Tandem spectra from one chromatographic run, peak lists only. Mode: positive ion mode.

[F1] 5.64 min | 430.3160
95.0881 : 6
99.0113 : 5
102.0578 : 19
130.0484 : 22
148.0619 : 39
149.0602 : 6
165.1299 : 10
247.2456 : 5
394.2398 : 5
394.2827 : 7
394.3040 : 6
412.2476 : 13
412.3090 : 100
413.2424 : 6
413.3055 : 34
414.3139 : 17
427.2885 : 5
428.2618 : 7

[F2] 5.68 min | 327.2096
105.0665 : 7
126.0988 : 6
135.0692 : 6
139.0783 : 7
141.0882 : 6
153.0975 : 7
161.1401 : 10
195.1000 : 6
205.1703 : 8
275.1843 : 7
276.2060 : 6
293.1236 : 9
293.2127 : 100
294.2105 : 28
303.1335 : 7
309.2044 : 6
311.2014 : 6
311.2302 : 10

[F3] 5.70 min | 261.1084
113.9267 : 4
153.1205 : 4
166.1396 : 3
181.1270 : 4
209.1514 : 4
241.2225 : 6
245.2277 : 13
259.0919 : 2
261.1088 : 100

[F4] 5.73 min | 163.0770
105.0086 : 7
105.0336 : 25
163.0733 : 100

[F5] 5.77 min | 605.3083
211.1296 : 8
218.1090 : 6
277.1913 : 8
291.1918 : 17
293.2113 : 8
295.1996 : 8
314.1352 : 7
317.2453 : 6
333.1936 : 9
337.0490 : 15
337.1010 : 100
338.1013 : 17
352.1853 : 7
365.1393 : 11
368.1786 : 7
377.1914 : 7
527.2568 : 7
602.4071 : 9

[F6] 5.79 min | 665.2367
153.0941 : 13
307.3041 : 11
314.1281 : 12
334.2057 : 14
335.2142 : 12
337.0671 : 23
337.1057 : 100
338.1152 : 16
351.0348 : 16
351.1184 : 88
351.2207 : 23
352.1239 : 17
365.1160 : 12
367.2018 : 12
437.3329 : 16
663.3734 : 19
663.4246 : 39
663.4413 : 41

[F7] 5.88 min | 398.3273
93.0724 : 7
95.0422 : 9
114.0395 : 11
125.0918 : 8
156.0965 : 9
163.1481 : 11
205.0854 : 12
223.0540 : 10
255.1463 : 8
256.1111 : 9
269.0556 : 7
277.2276 : 8
283.1542 : 11
298.1152 : 8
307.1509 : 9
320.2066 : 17
338.2502 : 7
398.3244 : 100

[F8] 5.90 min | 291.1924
95.0822 : 4
111.0685 : 3
111.0860 : 4
119.0638 : 3
147.0862 : 1
153.0539 : 5
173.0847 : 3
187.1445 : 4
192.0466 : 2
205.9816 : 2
229.1884 : 2
247.1784 : 3
255.2364 : 3
258.2013 : 2
275.1919 : 3
283.0345 : 3
289.1242 : 4
291.1916 : 100

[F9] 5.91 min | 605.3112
181.1570 : 7
207.1501 : 7
267.1549 : 6
281.2092 : 6
294.2076 : 7
296.2570 : 7
329.1324 : 7
335.2038 : 10
337.1057 : 100
338.0616 : 8
338.1069 : 25
340.2292 : 6
347.1307 : 7
365.1282 : 9
366.2199 : 6
398.2363 : 7
603.2829 : 8
603.3547 : 8

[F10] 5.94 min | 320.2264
95.0873 : 37
146.1031 : 22
149.0648 : 34
160.9467 : 23
168.0861 : 38
191.1805 : 32
205.0588 : 27
217.0298 : 26
231.0819 : 26
261.0607 : 20
273.1686 : 22
301.2074 : 100
302.2067 : 37
303.1282 : 24
316.7163 : 20
318.1801 : 37
318.2155 : 32
318.2903 : 31

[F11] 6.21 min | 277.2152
91.0543 : 9
93.0682 : 7
109.0970 : 6
123.1181 : 7
133.0896 : 7
151.1077 : 9
163.1446 : 6
171.0952 : 6
173.1308 : 6
177.1288 : 6
185.0891 : 8
185.1287 : 6
189.1285 : 6
241.0840 : 6
241.1936 : 9
259.2073 : 9
273.1335 : 7
277.2126 : 100

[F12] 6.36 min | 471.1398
95.0859 : 78
103.0783 : 30
133.0847 : 35
149.0644 : 33
152.1095 : 32
155.0675 : 35
177.1121 : 41
179.1409 : 41
221.0661 : 45
269.0655 : 45
279.2332 : 41
353.1992 : 43
451.3598 : 32
452.3346 : 46
453.3663 : 31
469.3135 : 50
469.3438 : 67
471.1359 : 100

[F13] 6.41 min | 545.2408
99.1121 : 21
105.0286 : 42
133.0851 : 26
141.0922 : 19
163.0761 : 100
164.0817 : 27
193.0925 : 27
209.1037 : 37
221.1242 : 19
243.1373 : 20
249.1423 : 19
292.2372 : 26
307.1012 : 34
337.1036 : 33
353.2851 : 31
354.3018 : 31
403.2282 : 26
529.3795 : 42

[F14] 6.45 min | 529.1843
85.0188 : 15
133.0847 : 70
165.0844 : 20
177.1153 : 29
221.1428 : 15
233.0823 : 32
245.1414 : 20
247.2047 : 15
265.1801 : 15
279.2353 : 16
291.2081 : 15
318.2169 : 17
327.2039 : 31
397.2886 : 23
403.2282 : 25
526.4443 : 33
527.2789 : 15
529.1884 : 100

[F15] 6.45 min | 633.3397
89.0590 : 9
131.0649 : 5
133.0852 : 13
177.1120 : 5
224.0809 : 6
258.1355 : 5
267.1973 : 5
275.2084 : 5
305.2208 : 9
305.2503 : 7
319.2208 : 7
336.1735 : 6
337.1044 : 100
338.1005 : 29
349.2603 : 8
365.1364 : 7
604.4256 : 6
617.4158 : 7

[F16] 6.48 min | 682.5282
102.0539 : 4
130.0518 : 15
148.0612 : 18
149.0560 : 2
177.1133 : 2
239.2396 : 2
297.2353 : 4
298.2471 : 2
337.0484 : 3
337.1046 : 8
338.1071 : 2
365.1340 : 18
366.1414 : 10
367.1440 : 2
386.2912 : 100
387.2927 : 18
388.2834 : 3
680.4190 : 2

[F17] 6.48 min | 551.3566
89.0550 : 9
117.0827 : 8
133.0880 : 29
153.1666 : 8
177.1114 : 16
217.1189 : 8
229.0700 : 9
237.2297 : 9
248.2105 : 10
249.1927 : 8
254.1773 : 8
276.1890 : 9
333.1884 : 8
389.2370 : 9
533.3885 : 10
548.3207 : 10
549.3077 : 13
551.3542 : 100

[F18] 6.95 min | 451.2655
97.1054 : 13
111.0491 : 14
133.0816 : 16
150.0948 : 12
173.1390 : 19
239.1144 : 17
239.1448 : 23
242.1948 : 13
263.2398 : 13
278.2535 : 13
293.2448 : 14
317.2617 : 13
385.2716 : 14
435.3294 : 21
435.3735 : 39
449.2025 : 14
449.3210 : 21
451.2607 : 100

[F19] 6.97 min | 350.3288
88.1148 : 23
141.1085 : 17
145.0558 : 18
151.0631 : 23
151.0984 : 100
172.1102 : 25
172.1714 : 19
175.0672 : 17
185.1595 : 21
191.1444 : 21
235.1478 : 16
289.2848 : 15
303.1763 : 15
333.2278 : 24
333.2928 : 79
334.3103 : 20
348.1838 : 21
348.2653 : 34

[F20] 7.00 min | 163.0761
105.0323 : 24
130.5254 : 3
163.0729 : 100

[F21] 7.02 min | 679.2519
133.0859 : 3
197.0868 : 3
207.1017 : 4
249.1504 : 5
279.2162 : 3
337.1021 : 35
338.1142 : 3
361.1982 : 3
365.0436 : 3
365.1339 : 100
366.1382 : 20
367.1409 : 5
381.1411 : 4
533.3867 : 3
545.4070 : 3
676.4332 : 3
677.3363 : 4
677.4859 : 51

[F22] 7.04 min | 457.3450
113.0984 : 5
131.0320 : 6
155.0892 : 5
199.0652 : 5
263.2380 : 6
265.2689 : 5
303.1530 : 5
318.2033 : 6
323.1861 : 6
329.2225 : 6
333.1129 : 5
389.1755 : 7
439.3654 : 6
441.3515 : 7
454.3983 : 12
455.3013 : 6
455.3449 : 5
457.3473 : 100

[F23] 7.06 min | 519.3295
101.0621 : 6
164.1170 : 5
167.1081 : 5
199.0787 : 6
202.0289 : 6
209.0837 : 5
221.1094 : 8
223.1308 : 10
232.1240 : 5
235.1263 : 5
239.0398 : 5
239.0890 : 100
240.1014 : 6
257.0737 : 6
267.1331 : 5
293.2138 : 5
517.3365 : 8
519.3271 : 12

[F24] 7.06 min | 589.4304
141.0940 : 44
151.0748 : 39
167.0956 : 53
168.0753 : 51
227.1176 : 47
242.1839 : 46
277.2167 : 64
278.0523 : 39
278.1241 : 37
279.2270 : 56
296.2254 : 41
313.1435 : 39
409.2920 : 44
409.3516 : 100
440.3771 : 42
466.2738 : 39
572.3847 : 44
587.3890 : 58

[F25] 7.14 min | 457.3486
107.0909 : 6
155.1078 : 8
157.0783 : 8
209.2119 : 5
225.0726 : 5
227.2306 : 5
235.1955 : 6
269.0720 : 6
271.0784 : 10
342.1900 : 5
437.3922 : 10
438.3502 : 9
441.3207 : 7
454.3975 : 5
455.2798 : 8
455.3409 : 19
455.3933 : 13
457.3495 : 100

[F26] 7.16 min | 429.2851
121.0974 : 12
147.1081 : 12
179.0654 : 45
197.0820 : 24
224.9520 : 15
225.0751 : 100
243.0427 : 12
271.2113 : 14
283.2648 : 18
299.1343 : 19
300.1318 : 19
355.1978 : 20
393.3398 : 13
411.3081 : 15
411.3482 : 19
427.2622 : 17
427.3043 : 19
427.3469 : 26

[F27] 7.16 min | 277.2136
81.0594 : 4
91.0588 : 4
107.0834 : 6
113.0656 : 4
119.0930 : 7
131.0789 : 3
135.1157 : 6
149.0258 : 5
167.0353 : 6
173.1281 : 5
192.0850 : 4
217.1900 : 4
223.0936 : 4
234.9699 : 1
261.2173 : 5
277.2119 : 100

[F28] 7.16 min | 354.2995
90.0581 : 100
100.0776 : 84
135.0854 : 66
143.1110 : 59
198.1551 : 57
203.0221 : 62
213.1938 : 55
243.0758 : 53
243.1345 : 64
263.0900 : 55
280.2383 : 69
289.0905 : 58
295.2173 : 86
313.1245 : 50
329.1737 : 54
332.3112 : 53
336.2224 : 65
338.3402 : 63

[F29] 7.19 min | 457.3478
107.0912 : 12
108.0782 : 12
109.0974 : 14
143.1030 : 11
168.1301 : 24
181.0738 : 11
213.1723 : 13
246.2285 : 30
253.1736 : 17
255.1688 : 12
267.2186 : 12
310.2624 : 13
355.2629 : 13
421.3756 : 11
439.3541 : 20
440.3565 : 11
455.3783 : 23
457.3455 : 100

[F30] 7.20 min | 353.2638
87.0311 : 9
88.0360 : 6
131.0780 : 7
151.0796 : 7
171.0281 : 5
235.2059 : 5
261.2229 : 8
263.2382 : 7
270.1478 : 5
279.2202 : 10
331.1672 : 5
331.2067 : 6
331.2651 : 6
331.2879 : 10
334.2914 : 7
351.2275 : 12
351.3163 : 5
353.2602 : 100

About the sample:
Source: Homo sapiens
Mass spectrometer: maXis
This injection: material: skin swab; extract: 80% methanol; clinical group: deceased; treatment: decomposition of donor body outdoors; method: reverse phase C18, positive ESI, maXis II
Project: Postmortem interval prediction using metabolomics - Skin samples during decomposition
